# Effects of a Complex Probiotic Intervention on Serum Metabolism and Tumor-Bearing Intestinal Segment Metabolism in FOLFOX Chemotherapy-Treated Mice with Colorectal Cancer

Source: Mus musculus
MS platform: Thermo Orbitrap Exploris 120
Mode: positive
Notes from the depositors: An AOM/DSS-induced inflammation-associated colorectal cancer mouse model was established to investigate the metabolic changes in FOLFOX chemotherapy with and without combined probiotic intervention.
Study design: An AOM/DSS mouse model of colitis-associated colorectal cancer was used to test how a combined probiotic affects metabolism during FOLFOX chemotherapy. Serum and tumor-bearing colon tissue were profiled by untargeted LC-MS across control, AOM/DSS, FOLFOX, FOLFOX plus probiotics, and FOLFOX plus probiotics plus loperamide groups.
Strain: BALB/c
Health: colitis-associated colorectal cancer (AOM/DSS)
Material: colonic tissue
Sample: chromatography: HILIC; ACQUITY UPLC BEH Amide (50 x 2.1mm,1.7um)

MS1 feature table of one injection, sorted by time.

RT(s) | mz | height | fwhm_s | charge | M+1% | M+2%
104 | 182.032 | 2.6e5 | 22 | - | - | -
104 | 394.197 | 2.6e5 | 3 | - | - | -
104 | 176.146 | 2.0e5 | 4 | - | - | -
104 | 528.341 | 1.3e6 | 6 | 1 | 32 | -
104 | 201.087 | 1.2e6 | 6 | - | - | -
104 | 1182.909 | 1.1e6 | 3 | 1 | 54 | -
104 | 167.048 | 8.3e5 | 30 | - | - | -
104 | 1168.896 | 7.7e5 | 4 | 1 | 52 | -
104 | 606.293 | 4.9e5 | 5 | - | - | -
104 | 713.497 | 3.7e5 | 5 | - | - | -
104 | 1049.691 | 3.1e5 | 4 | - | - | -
104 | 687.542 | 3.0e5 | 7 | - | - | -
104 | 304.165 | 2.8e5 | 7 | - | - | -
104 | 516.341 | 2.5e5 | 7 | - | - | -
104 | 530.299 | 2.2e5 | 5 | - | - | -
105 | 140.002 | 2.6e6 | 32 | - | - | -
105 | 87.044 | 1.1e6 | 4 | - | - | -
105 | 566.322 | 1.0e6 | 6 | 1 | 33 | -
105 | 582.294 | 9.7e5 | 6 | 1 | 35 | -
105 | 985.699 | 9.1e5 | 4 | 1 | 52 | -
105 | 148.042 | 7.9e5 | 6 | - | - | -
105 | 1166.881 | 7.0e5 | 3 | 1 | 83 | -
105 | 148.075 | 6.6e5 | 4 | - | - | -
105 | 75.061 | 5.9e5 | 6 | - | - | -
105 | 72.081 | 4.8e5 | 11 | - | - | -
105 | 154.167 | 4.8e5 | 4 | - | - | -
105 | 622.408 | 4.3e5 | 34 | - | - | -
105 | 697.523 | 3.7e5 | 5 | - | - | -
105 | 70.065 | 3.7e5 | 9 | - | - | -
105 | 630.447 | 3.3e5 | 5 | - | - | -
105 | 1047.673 | 2.6e5 | 3 | - | - | -
105 | 125.071 | 2.0e5 | 5 | - | - | -
106 | 178.134 | 1.7e6 | 4 | - | - | -
106 | 344.279 | 1.6e6 | 5 | 1 | 21 | -
106 | 480.298 | 1.5e6 | 5 | 1 | 31 | -
106 | 673.529 | 6.6e5 | 6 | - | - | -
106 | 969.665 | 6.3e5 | 3 | 1 | 52 | -
106 | 1023.678 | 5.7e5 | 4 | 1 | 64 | -
106 | 971.682 | 5.5e5 | 3 | 1 | 39 | -
106 | 103.131 | 5.0e5 | 39 | - | - | -
106 | 957.665 | 4.3e5 | 3 | - | - | -
106 | 147.091 | 4.0e5 | 5 | - | - | -
106 | 514.328 | 3.6e5 | 3 | - | - | -
106 | 620.462 | 2.8e5 | 4 | - | - | -
106 | 174.149 | 2.6e5 | 4 | - | - | -
106 | 75.172 | 2.4e5 | 5 | - | - | -
106 | 564.248 | 2.4e5 | 4 | - | - | -
106 | 526.329 | 2.0e5 | 3 | - | - | -
106 | 504.286 | 1.8e6 | 5 | 1 | 23 | -
106 | 530.324 | 1.7e6 | 5 | 1 | 26 | -
106 | 902.571 | 1.6e6 | 3 | - | - | -
106 | 528.307 | 1.2e6 | 6 | 1 | 31 | -
106 | 309.090 | 5.7e5 | 7 | - | - | -
106 | 1007.644 | 5.4e5 | 3 | 1 | 54 | -
106 | 104.992 | 5.3e5 | 27 | - | - | -
106 | 1009.658 | 4.8e5 | 3 | - | - | -
106 | 661.526 | 4.1e5 | 4 | - | - | -
106 | 628.434 | 3.9e5 | 5 | - | - | -
106 | 953.634 | 3.6e5 | 3 | - | - | -
106 | 510.295 | 3.1e5 | 4 | - | - | -
106 | 632.466 | 2.9e5 | 6 | - | - | -
106 | 120.087 | 2.8e5 | 4 | - | - | -
106 | 376.222 | 2.5e5 | 4 | - | - | -
106 | 1005.631 | 2.2e5 | 10 | - | - | -
107 | 594.449 | 2.0e6 | 5 | 1 | 34 | -
107 | 199.999 | 7.0e5 | 27 | - | - | -
107 | 627.534 | 6.7e5 | 5 | 1 | 53 | -
107 | 909.545 | 6.2e5 | 3 | - | - | -
107 | 831.693 | 5.9e5 | 5 | - | - | -
107 | 925.519 | 4.4e5 | 4 | - | - | -
107 | 558.321 | 3.9e5 | 3 | - | - | -
107 | 951.616 | 3.5e5 | 4 | - | - | -
107 | 900.558 | 3.4e5 | 3 | - | - | -
107 | 89.034 | 3.2e5 | 17 | - | - | -
107 | 885.548 | 3.1e5 | 5 | - | - | -
107 | 548.275 | 2.9e5 | 4 | - | - | -
107 | 508.278 | 2.8e5 | 3 | - | - | -
107 | 132.076 | 2.2e5 | 5 | - | - | -
107 | 618.387 | 2.2e5 | 4 | - | - | -
107 | 907.528 | 2.1e5 | 4 | - | - | -
108 | 592.433 | 2.3e6 | 4 | 1 | 34 | -
108 | 604.433 | 2.1e6 | 5 | 1 | 45 | -
108 | 542.323 | 1.3e6 | 5 | 1 | 35 | -
108 | 1001.691 | 1.1e6 | 5 | 1 | 53 | -
108 | 602.417 | 1.1e6 | 5 | 1 | 44 | -
108 | 999.676 | 9.5e5 | 4 | 1 | 60 | -
108 | 228.098 | 9.3e5 | 4 | - | - | -
108 | 887.564 | 5.8e5 | 4 | - | - | -
108 | 941.637 | 4.1e5 | 3 | - | - | -
108 | 342.264 | 3.8e5 | 5 | - | - | -
108 | 519.255 | 3.0e5 | 3 | - | - | -
108 | 981.625 | 3.0e5 | 5 | - | - | -
108 | 989.597 | 2.9e5 | 3 | - | - | -
108 | 949.600 | 2.6e5 | 3 | - | - | -
108 | 625.519 | 2.4e5 | 5 | - | - | -
108 | 600.401 | 2.9e6 | 4 | 1 | 40 | -
108 | 917.635 | 2.5e6 | 3 | 1 | 45 | -
108 | 533.324 | 1.6e6 | 5 | 1 | 28 | -
108 | 876.553 | 1.3e6 | 3 | 1 | 70 | -
108 | 975.677 | 1.2e6 | 6 | 1 | 61 | -
108 | 925.601 | 9.3e5 | 4 | 1 | 58 | -
108 | 598.386 | 6.4e5 | 5 | - | - | -
108 | 915.620 | 6.3e5 | 4 | - | - | -
108 | 476.313 | 5.9e5 | 7 | - | - | -
108 | 594.376 | 5.3e5 | 8 | - | - | -
108 | 165.065 | 4.7e5 | 34 | - | - | -
108 | 829.677 | 4.7e5 | 6 | - | - | -
108 | 1029.722 | 4.6e5 | 4 | - | - | -
108 | 746.598 | 4.5e5 | 5 | - | - | -
108 | 301.284 | 4.0e5 | 4 | - | - | -
108 | 116.079 | 2.4e5 | 3 | - | - | -
108 | 559.298 | 2.4e5 | 5 | - | - | -
109 | 566.417 | 2.0e6 | 5 | 1 | 30 | -
109 | 594.484 | 1.5e6 | 4 | 1 | 41 | -
109 | 745.585 | 1.1e6 | 5 | - | - | -
109 | 957.628 | 8.4e5 | 3 | 1 | 43 | -
109 | 474.295 | 5.9e5 | 5 | - | - | -
109 | 599.503 | 3.6e5 | 4 | - | - | -
109 | 596.370 | 3.5e5 | 3 | - | - | -
109 | 288.155 | 3.2e5 | 8 | - | - | -
109 | 89.115 | 3.0e5 | 19 | - | - | -
109 | 315.108 | 2.7e5 | 4 | - | - | -
109 | 181.133 | 2.3e5 | 12 | - | - | -
109 | 1015.708 | 2.3e5 | 3 | - | - | -
110 | 450.297 | 2.7e6 | 5 | 1 | 21 | -
110 | 574.386 | 2.6e6 | 5 | 1 | 34 | -
110 | 564.402 | 1.9e6 | 4 | 1 | 26 | -
110 | 1003.707 | 1.4e6 | 5 | 1 | 60 | -
110 | 899.587 | 1.4e6 | 4 | 1 | 62 | -
110 | 492.308 | 7.3e5 | 3 | - | - | -
110 | 500.253 | 5.8e5 | 4 | - | - | -
110 | 889.606 | 5.5e5 | 3 | 1 | 55 | -
110 | 747.602 | 5.1e5 | 4 | - | - | -
110 | 859.531 | 4.4e5 | 3 | - | - | -
110 | 111.091 | 2.4e5 | 34 | - | - | -
110 | 985.659 | 1.3e6 | 5 | 1 | 61 | -
110 | 498.414 | 9.1e5 | 4 | - | - | -
110 | 602.350 | 8.3e5 | 3 | - | - | -
110 | 562.385 | 7.9e5 | 4 | - | - | -
110 | 484.279 | 6.7e5 | 5 | - | - | -
110 | 127.098 | 6.5e5 | 10 | - | - | -
110 | 751.462 | 5.8e5 | 3 | - | - | -
110 | 897.569 | 5.7e5 | 3 | - | - | -
110 | 834.526 | 5.4e5 | 3 | - | - | -
110 | 97.288 | 4.5e5 | 3 | - | - | -
110 | 99.091 | 3.4e5 | 11 | - | - | -
110 | 155.118 | 2.7e5 | 5 | - | - | -
110 | 285.098 | 2.7e5 | 6 | - | - | -
111 | 492.367 | 2.5e6 | 4 | 1 | 23 | -
111 | 959.644 | 2.2e6 | 4 | 1 | 72 | -
111 | 590.454 | 1.8e6 | 5 | 1 | 39 | -
111 | 588.343 | 1.2e6 | 3 | - | - | -
111 | 878.570 | 1.1e6 | 3 | - | - | -
111 | 983.641 | 9.0e5 | 6 | 1 | 46 | -
111 | 560.367 | 8.4e5 | 3 | - | - | -
111 | 578.453 | 8.0e5 | 3 | - | - | -
111 | 840.575 | 7.7e5 | 3 | - | - | -
111 | 158.012 | 7.5e5 | 21 | - | - | -
111 | 973.659 | 6.0e5 | 5 | - | - | -
111 | 810.527 | 5.3e5 | 3 | - | - | -
111 | 106.852 | 4.4e5 | 3 | - | - | -
111 | 79.953 | 3.9e5 | 3 | - | - | -
111 | 500.276 | 3.9e5 | 3 | - | - | -
111 | 316.248 | 3.5e5 | 3 | - | - | -
111 | 490.269 | 3.2e5 | 5 | - | - | -
112 | 717.554 | 2.4e6 | 5 | 1 | 54 | -
112 | 1073.750 | 1.6e6 | 3 | 1 | 56 | 32
112 | 1071.733 | 1.3e6 | 3 | 1 | 46 | -
112 | 788.544 | 1.3e6 | 3 | - | - | -
112 | 131.094 | 9.1e5 | 5 | - | - | -
112 | 479.296 | 8.6e5 | 3 | - | - | -
112 | 142.035 | 8.5e5 | 28 | - | - | -
112 | 880.588 | 7.4e5 | 3 | - | - | -
112 | 116.415 | 7.1e5 | 3 | - | - | -
112 | 650.461 | 5.9e5 | 5 | - | - | -
112 | 586.328 | 5.7e5 | 3 | - | - | -
112 | 200.996 | 5.7e5 | 29 | - | - | -
112 | 622.341 | 4.1e5 | 3 | - | - | -
112 | 80.177 | 3.8e5 | 3 | - | - | -
112 | 131.218 | 3.7e5 | 3 | - | - | -
112 | 131.344 | 2.9e5 | 3 | - | - | -
112 | 1043.701 | 2.3e6 | 4 | 1 | 82 | -
112 | 472.399 | 2.1e6 | 4 | - | - | -
112 | 535.354 | 1.8e6 | 3 | 2 | 46 | -
112 | 933.628 | 1.7e6 | 7 | 1 | 50 | -
112 | 790.557 | 1.6e6 | 3 | - | - | -
112 | 534.355 | 1.5e6 | 3 | - | - | -
112 | 1033.715 | 1.5e6 | 3 | - | - | -
112 | 353.232 | 1.5e6 | 5 | - | - | -
112 | 199.001 | 1.3e6 | 30 | - | - | -
112 | 532.337 | 1.3e6 | 7 | - | - | -
112 | 852.558 | 1.0e6 | 3 | - | - | -
112 | 1069.716 | 9.6e5 | 3 | 1 | 60 | -
112 | 606.364 | 8.9e5 | 3 | - | - | -
112 | 1067.699 | 4.5e5 | 3 | - | - | -
113 | 580.409 | 8.0e5 | 4 | - | - | -
113 | 732.396 | 7.3e5 | 5 | - | - | -
113 | 1041.685 | 6.0e5 | 3 | - | - | -
113 | 127.516 | 4.8e5 | 3 | - | - | -
113 | 113.301 | 4.7e5 | 3 | - | - | -
